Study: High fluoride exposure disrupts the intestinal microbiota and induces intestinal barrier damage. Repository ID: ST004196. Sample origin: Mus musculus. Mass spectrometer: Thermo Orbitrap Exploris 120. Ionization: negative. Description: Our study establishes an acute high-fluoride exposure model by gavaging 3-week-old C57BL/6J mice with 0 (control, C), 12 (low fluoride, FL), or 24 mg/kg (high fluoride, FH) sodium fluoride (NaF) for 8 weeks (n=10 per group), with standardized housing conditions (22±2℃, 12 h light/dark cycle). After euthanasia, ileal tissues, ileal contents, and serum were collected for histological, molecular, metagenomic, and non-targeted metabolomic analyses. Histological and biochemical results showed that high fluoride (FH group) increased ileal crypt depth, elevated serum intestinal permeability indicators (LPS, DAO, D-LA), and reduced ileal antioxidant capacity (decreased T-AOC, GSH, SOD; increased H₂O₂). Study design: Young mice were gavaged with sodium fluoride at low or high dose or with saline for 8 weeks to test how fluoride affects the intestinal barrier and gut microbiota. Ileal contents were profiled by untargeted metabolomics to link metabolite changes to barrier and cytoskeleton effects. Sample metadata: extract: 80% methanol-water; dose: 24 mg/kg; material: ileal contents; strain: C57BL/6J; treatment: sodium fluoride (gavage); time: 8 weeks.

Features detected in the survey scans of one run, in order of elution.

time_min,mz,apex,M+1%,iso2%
6.46,451.2716,4.2e5,44,-
6.46,351.2019,2.9e6,20,7
6.46,353.1731,5.7e5,23,42
6.46,571.1142,5.2e5,-,-
6.47,169.8336,5.7e5,-,-
6.47,573.1111,4.6e5,-,-
6.47,317.1967,4.3e5,-,-
6.47,171.8312,3.9e5,-,-
6.47,739.5129,7.5e5,-,-
6.47,497.2764,4.3e5,-,-
6.48,144.9307,4.1e5,-,-
6.49,396.0918,6.6e5,23,63
6.49,847.6656,6.3e5,52,20
6.49,432.0684,5.0e5,31,90
6.49,543.4621,2.1e6,34,5
6.49,412.1558,5.5e5,28,-
6.49,411.1445,5.4e5,-,-
6.50,608.3739,1.9e6,47,13
6.50,339.2144,1.9e6,22,-
6.50,307.2039,1.2e6,19,33
6.50,565.4441,5.4e5,29,-
6.50,723.3405,4.8e5,55,28
6.50,329.1859,3.9e5,-,-
6.51,438.1944,1.2e6,30,-
6.51,402.3005,7.2e5,28,-
6.51,374.2457,4.8e5,24,41
6.51,453.1941,4.2e5,32,-
6.51,473.3264,9.3e5,24,-
6.52,574.2261,2.6e6,42,11
6.52,510.2767,7.5e5,37,42
6.52,564.3435,6.6e5,36,-
6.54,400.2849,3.0e6,29,-
6.54,500.2102,9.0e5,41,-
6.54,436.2616,4.2e5,-,-
6.55,100.9298,5.5e5,-,-
6.56,327.2324,2.8e6,25,-
6.56,478.2259,2.5e6,36,8
6.56,488.0738,2.4e6,25,90
6.56,327.1263,2.2e6,20,-
6.56,132.9000,1.8e6,-,-
